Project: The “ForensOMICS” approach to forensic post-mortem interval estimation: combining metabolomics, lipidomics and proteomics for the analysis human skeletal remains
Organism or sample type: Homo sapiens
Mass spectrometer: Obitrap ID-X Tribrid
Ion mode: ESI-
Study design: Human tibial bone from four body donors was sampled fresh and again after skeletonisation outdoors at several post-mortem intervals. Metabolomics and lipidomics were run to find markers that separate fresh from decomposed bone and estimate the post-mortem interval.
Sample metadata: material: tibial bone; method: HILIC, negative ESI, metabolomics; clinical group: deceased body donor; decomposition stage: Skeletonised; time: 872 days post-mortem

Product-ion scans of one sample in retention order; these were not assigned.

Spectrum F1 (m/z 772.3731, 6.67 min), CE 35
mass: 100.933 107.003 115.899 115.920 136.879 158.975 177.021 315.002 367.356 462.284 594.382 686.281 726.478
intensity: 33 7 7 20 7 46 8 10 24 78 100 11 82

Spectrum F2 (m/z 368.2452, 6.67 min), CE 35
mass: 63.889 114.879 183.050 199.044 224.076 237.802 251.998 264.035 267.949 268.065 296.097 309.337 311.803 324.092 337.950 338.127 341.656
intensity: 12 12 15 29 65 14 20 14 12 13 66 13 12 100 12 12 12

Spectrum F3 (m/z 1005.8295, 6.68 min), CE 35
mass: 204.161 209.913 277.216 279.271 281.247 295.226 454.812 559.471 912.431
intensity: 9 7 19 11 100 18 8 45 10

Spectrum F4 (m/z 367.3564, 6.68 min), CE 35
mass: 66.911 73.033 102.090 257.959 269.147 367.357
intensity: 9 9 9 10 9 100

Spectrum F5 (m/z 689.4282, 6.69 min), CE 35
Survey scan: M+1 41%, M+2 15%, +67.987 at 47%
mass: 86.976 112.010 142.958 158.956 160.976 238.897 255.233 355.208 379.178 407.173 463.288 553.336 616.400 643.430 689.428
intensity: 4 4 4 5 5 5 4 4 17 43 7 12 4 6 100

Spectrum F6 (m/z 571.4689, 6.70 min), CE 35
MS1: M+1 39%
mass: 99.891 118.012 137.180 187.818 333.286 391.231 525.326
intensity: 81 81 57 64 54 100 68

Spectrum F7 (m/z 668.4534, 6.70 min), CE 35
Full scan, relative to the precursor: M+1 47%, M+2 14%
mass: 100.933 115.920 140.117 158.975 253.159 255.046 276.877 403.214 536.378
intensity: 90 46 6 100 6 6 6 6 7

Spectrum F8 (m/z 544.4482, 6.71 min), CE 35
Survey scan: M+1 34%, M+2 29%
mass: 137.035 153.812 159.050 184.043 264.914 272.758 275.252 375.238 385.799 445.209 454.480 480.296 498.306 544.447
intensity: 10 10 9 14 10 11 11 17 11 10 10 67 100 32

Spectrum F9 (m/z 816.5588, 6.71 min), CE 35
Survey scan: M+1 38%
mass: 95.947 107.045 108.964 117.001 124.858 124.866 157.898 252.931 264.110 291.902 357.064 718.839
intensity: 48 74 56 56 78 66 71 91 83 94 83 100

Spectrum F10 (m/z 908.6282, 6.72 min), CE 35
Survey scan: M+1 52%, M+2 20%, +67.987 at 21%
mass: 99.894 113.024 175.141 186.944 187.999 538.519 565.287 682.560 700.568 862.622
intensity: 2 3 3 3 3 8 4 4 5 100

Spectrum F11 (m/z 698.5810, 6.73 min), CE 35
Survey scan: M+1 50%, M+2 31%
mass: 111.120 169.988 181.916 275.327 282.253 565.912 698.586
intensity: 10 11 11 11 12 11 100

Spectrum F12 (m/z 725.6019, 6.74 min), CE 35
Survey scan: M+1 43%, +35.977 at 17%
mass: 124.080 187.999 214.261 230.153 333.023 343.405 602.180 692.368 716.524 721.812
intensity: 91 88 86 95 100 90 100 94 85 94

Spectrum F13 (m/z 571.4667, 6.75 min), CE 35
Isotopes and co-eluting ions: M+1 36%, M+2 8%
mass: 97.972 136.102 314.078 393.232 447.436 525.328 540.146
intensity: 55 55 55 100 59 66 70

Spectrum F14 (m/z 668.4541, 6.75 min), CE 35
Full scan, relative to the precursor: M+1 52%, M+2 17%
mass: 100.933 115.920 158.975
intensity: 100 47 89

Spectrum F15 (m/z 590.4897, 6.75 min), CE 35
mass: 80.916 80.919 85.958 125.027 169.178 190.231 252.932 284.226 340.979 429.493 590.490
intensity: 100 26 18 19 19 17 20 19 18 19 32

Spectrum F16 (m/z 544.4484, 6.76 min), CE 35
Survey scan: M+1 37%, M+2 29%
mass: 91.000 96.051 248.241 251.205 334.008 386.253 415.913 439.298 480.295 498.306 544.449
intensity: 10 11 13 12 13 10 10 11 100 93 79

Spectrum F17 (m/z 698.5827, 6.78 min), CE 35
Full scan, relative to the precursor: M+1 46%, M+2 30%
mass: 106.130 236.163 249.769 437.172 543.736 698.586
intensity: 6 6 6 7 6 100

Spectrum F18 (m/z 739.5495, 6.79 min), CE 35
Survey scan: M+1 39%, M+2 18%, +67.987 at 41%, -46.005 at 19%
mass: 112.985 121.990 168.042 190.174 194.766 209.204 253.216 256.744 293.173 426.469 451.215 603.457 689.558
intensity: 3 2 16 3 3 3 5 4 5 3 4 8 100

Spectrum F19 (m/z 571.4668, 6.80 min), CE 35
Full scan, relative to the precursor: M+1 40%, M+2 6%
mass: 107.081 107.908 168.133 205.888 211.860 373.387 378.858 391.231 393.232 525.333 565.754
intensity: 39 43 44 42 42 42 38 63 82 100 41

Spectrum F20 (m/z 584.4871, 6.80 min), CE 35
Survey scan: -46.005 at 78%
mass: 127.079 212.932 253.215 254.219 255.222 445.668 517.446 538.482 539.481
intensity: 7 6 12 10 11 6 6 100 7

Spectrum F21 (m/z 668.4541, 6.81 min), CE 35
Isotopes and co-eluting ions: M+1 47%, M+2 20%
mass: 100.933 112.985 115.920 139.037 158.975 176.831 234.813 534.303 625.072
intensity: 76 7 43 4 100 4 5 4 4

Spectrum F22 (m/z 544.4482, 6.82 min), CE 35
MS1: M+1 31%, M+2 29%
mass: 72.077 134.976 178.846 194.928 372.451 375.236 462.284 480.296 498.306 544.446
intensity: 9 10 11 11 10 15 14 79 100 31

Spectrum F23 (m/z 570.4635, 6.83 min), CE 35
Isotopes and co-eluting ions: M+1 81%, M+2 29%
mass: 143.915 248.300 391.232 392.235 524.331 570.462
intensity: 19 19 56 73 100 47

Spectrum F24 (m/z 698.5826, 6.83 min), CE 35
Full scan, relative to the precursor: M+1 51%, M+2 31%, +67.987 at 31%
mass: 100.070 114.841 122.932 124.854 150.130 186.855 228.041 432.491 454.419 593.016 698.584
intensity: 10 11 11 11 11 11 11 11 12 13 100

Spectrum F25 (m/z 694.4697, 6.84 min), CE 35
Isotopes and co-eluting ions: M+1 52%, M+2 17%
mass: 100.933 115.920 158.975 222.932 247.282 257.079 374.688 444.522
intensity: 95 51 100 3 3 3 3 3

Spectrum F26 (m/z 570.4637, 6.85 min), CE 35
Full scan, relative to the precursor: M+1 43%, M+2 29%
mass: 75.915 154.118 199.155 311.943 330.314 480.295 502.843 545.048
intensity: 88 80 70 95 75 100 75 73

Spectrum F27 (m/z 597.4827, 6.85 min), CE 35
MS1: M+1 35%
mass: 90.889 126.142 176.879 267.844 373.714 552.498
intensity: 32 36 35 32 41 100

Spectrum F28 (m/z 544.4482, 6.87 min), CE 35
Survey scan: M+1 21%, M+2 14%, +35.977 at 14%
mass: 107.129 124.958 145.141 150.842 480.296 498.306
intensity: 15 13 11 11 94 100

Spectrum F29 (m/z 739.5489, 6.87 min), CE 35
mass: 112.985 118.013 126.870 140.917 168.042 183.007 207.916 221.153 253.216 261.039 281.247 293.173 363.219 497.828 535.470 603.459 689.558 691.319
intensity: 16 4 4 5 20 6 6 7 21 6 9 7 7 7 11 17 100 6

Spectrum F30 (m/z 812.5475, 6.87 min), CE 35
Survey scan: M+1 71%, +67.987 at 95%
mass: 95.894 129.941 141.091 178.805 190.987 243.177 254.133 268.791 351.224 358.443 372.771 461.382 606.907
intensity: 44 60 66 70 72 79 85 98 87 81 82 100 89

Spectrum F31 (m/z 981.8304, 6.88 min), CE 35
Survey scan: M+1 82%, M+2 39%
mass: 194.032 206.793 253.216 271.226 281.247 299.257 355.775 483.226 512.551 535.471 552.174
intensity: 3 3 54 4 24 9 3 3 3 100 3

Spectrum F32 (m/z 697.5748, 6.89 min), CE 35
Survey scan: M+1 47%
mass: 107.109 111.114 124.932 171.103 172.107 196.808 221.239 481.299 672.227
intensity: 70 43 59 100 70 47 53 49 46

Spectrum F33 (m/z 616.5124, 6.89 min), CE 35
mass: 80.916 107.065 140.836 209.119 214.826 236.240 242.092 375.237 462.285 480.255 480.295 536.481 552.337 554.313 570.345 570.509
intensity: 15 4 3 4 3 3 3 13 14 5 100 4 4 9 65 9

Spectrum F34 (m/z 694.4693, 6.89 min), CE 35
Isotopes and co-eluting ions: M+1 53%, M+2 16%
mass: 99.925 100.933 115.920 116.928 158.975
intensity: 3 85 61 2 100

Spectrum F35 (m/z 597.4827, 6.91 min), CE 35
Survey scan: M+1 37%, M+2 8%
mass: 105.897 107.069 234.057 310.274 428.105 434.980 526.979 537.388 552.498
intensity: 49 51 52 55 47 61 47 42 100

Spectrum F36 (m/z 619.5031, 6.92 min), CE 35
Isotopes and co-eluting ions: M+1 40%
mass: 77.083 80.965 84.008 98.945 149.954 159.201 205.024 306.673 463.819 534.487
intensity: 23 26 100 26 23 26 25 25 24 51

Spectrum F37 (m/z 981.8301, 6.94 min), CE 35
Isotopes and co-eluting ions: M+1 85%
mass: 140.155 253.216 281.247 299.258 381.302 420.254 432.676 532.622 535.471 646.932 825.020
intensity: 5 70 37 13 8 8 9 9 100 8 9

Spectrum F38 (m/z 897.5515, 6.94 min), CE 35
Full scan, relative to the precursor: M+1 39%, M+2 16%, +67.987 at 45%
mass: 112.985 122.933 152.003 160.125 161.019 272.174 321.857 389.158 495.779 512.663 529.457 701.554 739.635
intensity: 100 16 17 19 18 20 19 24 22 21 27 36 26

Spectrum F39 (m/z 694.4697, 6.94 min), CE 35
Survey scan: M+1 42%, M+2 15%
mass: 83.900 85.984 100.933 115.920 131.107 147.950 158.975 255.852 257.220 266.031 300.978 346.126 356.651 470.935 630.523 648.531 682.408
intensity: 4 4 74 52 4 4 100 4 4 4 4 4 4 4 4 4 4

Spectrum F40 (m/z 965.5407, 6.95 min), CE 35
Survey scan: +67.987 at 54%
mass: 107.007 107.010 108.881 112.985 123.938 248.959 255.977 303.909 328.397 358.831 502.744 515.216 768.586 771.929
intensity: 42 43 35 100 40 91 63 54 55 59 69 68 65 71

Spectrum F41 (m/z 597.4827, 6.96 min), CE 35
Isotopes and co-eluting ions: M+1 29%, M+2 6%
mass: 126.069 149.898 290.355 294.080 376.710 390.999 456.773 539.070 552.497
intensity: 38 38 39 44 43 44 40 42 100

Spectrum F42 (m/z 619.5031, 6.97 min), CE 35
mass: 84.009 122.988 279.231 281.247 312.911 448.150 573.411 573.488
intensity: 58 27 100 31 30 33 29 32

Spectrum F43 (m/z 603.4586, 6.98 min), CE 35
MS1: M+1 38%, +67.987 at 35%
mass: 160.191 192.831 247.180 253.216 262.299 281.247 324.262 346.022 375.094 508.894 603.457
intensity: 26 24 24 69 23 34 27 30 27 35 100

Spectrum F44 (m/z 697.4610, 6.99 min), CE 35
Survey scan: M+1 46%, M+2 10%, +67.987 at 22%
mass: 107.120 112.985 190.956 279.231 281.247 299.257 561.486 612.393 629.473
intensity: 3 51 2 63 19 18 21 3 100

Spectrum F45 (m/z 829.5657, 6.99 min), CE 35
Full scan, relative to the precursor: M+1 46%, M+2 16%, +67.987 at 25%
mass: 92.948 97.031 112.985 190.005 333.932 341.040 345.018 367.168 383.660 460.321 578.521 693.449 701.557
intensity: 7 7 100 10 15 11 13 15 14 13 14 30 84

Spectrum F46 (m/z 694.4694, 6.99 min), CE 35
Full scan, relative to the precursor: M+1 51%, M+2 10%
mass: 100.933 115.920 158.974 223.991 256.263 285.953 303.927 315.323 328.961 331.023 490.504 575.500 648.541
intensity: 100 54 94 7 7 7 7 8 8 7 7 8 11

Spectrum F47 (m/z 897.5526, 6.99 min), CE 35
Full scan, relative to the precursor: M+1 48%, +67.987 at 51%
mass: 105.933 107.933 112.985 166.992 292.359 301.708 323.154 437.729 615.712
intensity: 52 48 100 63 77 75 80 81 89

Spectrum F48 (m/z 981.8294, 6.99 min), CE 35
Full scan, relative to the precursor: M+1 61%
mass: 100.880 114.927 124.863 164.951 253.216 281.247 308.904 406.211 500.595 535.469 721.742
intensity: 20 26 35 34 91 65 43 39 46 100 38

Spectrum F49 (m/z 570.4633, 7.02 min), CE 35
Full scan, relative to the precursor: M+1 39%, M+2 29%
mass: 107.106 115.907 161.190 176.791 206.876 369.264 391.232 392.235 500.665 524.331 570.461
intensity: 20 21 20 25 23 21 25 100 23 56 48

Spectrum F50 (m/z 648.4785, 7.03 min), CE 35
mass: 103.016 112.985 423.441 480.295 612.390
intensity: 31 99 29 100 55

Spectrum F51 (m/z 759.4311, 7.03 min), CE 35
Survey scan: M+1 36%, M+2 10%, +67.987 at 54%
mass: 146.960 157.046 174.955 351.181 366.413 381.193 383.209 411.204 524.022 568.849 635.354 691.393 691.443 740.104
intensity: 5 2 14 2 2 10 21 16 2 2 2 3 100 2

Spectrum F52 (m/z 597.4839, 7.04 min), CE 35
mass: 132.867 162.175 229.816 279.233 282.251 292.936 298.828 477.936 482.657 561.486
intensity: 45 44 43 83 53 49 55 61 44 100

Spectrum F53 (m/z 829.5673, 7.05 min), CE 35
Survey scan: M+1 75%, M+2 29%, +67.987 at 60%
mass: 105.903 109.972 110.102 112.985 126.097 144.023 144.061 144.983 168.206 319.173 344.222 521.963 650.628 693.451 701.558 795.799
intensity: 24 21 30 71 27 30 28 32 36 37 37 39 42 100 52 42

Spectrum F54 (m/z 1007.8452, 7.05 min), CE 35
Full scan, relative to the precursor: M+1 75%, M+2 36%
mass: 196.845 221.809 274.973 279.231 281.247 299.258 329.157 392.481 561.437 561.486 644.910 810.391 849.916
intensity: 2 2 3 100 31 18 3 2 4 79 2 3 3

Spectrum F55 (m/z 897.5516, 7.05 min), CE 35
mass: 106.078 121.132 173.969 450.188 693.453
intensity: 72 57 85 96 100

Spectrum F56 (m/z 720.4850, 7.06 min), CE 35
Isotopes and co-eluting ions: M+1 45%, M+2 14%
mass: 98.046 100.934 115.921 156.106 158.976 182.113 373.204 674.558
intensity: 4 92 55 5 100 4 4 7

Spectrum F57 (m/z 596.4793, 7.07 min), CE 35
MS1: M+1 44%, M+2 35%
mass: 76.908 90.109 107.102 153.062 163.889 271.064 274.927 274.943 319.674 361.749 410.917 434.927 497.683 596.480
intensity: 29 27 34 35 35 28 36 29 29 31 32 37 32 100

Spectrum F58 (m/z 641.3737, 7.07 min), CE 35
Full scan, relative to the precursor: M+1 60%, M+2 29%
mass: 464.273 465.273 507.319 597.369
intensity: 48 53 54 100

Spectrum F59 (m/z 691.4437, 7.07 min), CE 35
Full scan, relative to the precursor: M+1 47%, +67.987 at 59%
mass: 171.193 281.247 286.881 351.184 381.194 383.209 391.231 411.204 627.518 645.529 691.444
intensity: 1 3 2 2 11 29 2 18 22 32 100

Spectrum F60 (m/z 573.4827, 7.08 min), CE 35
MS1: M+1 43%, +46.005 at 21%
mass: 107.001 118.017 138.874 481.298 527.339 573.483
intensity: 76 73 70 100 90 87
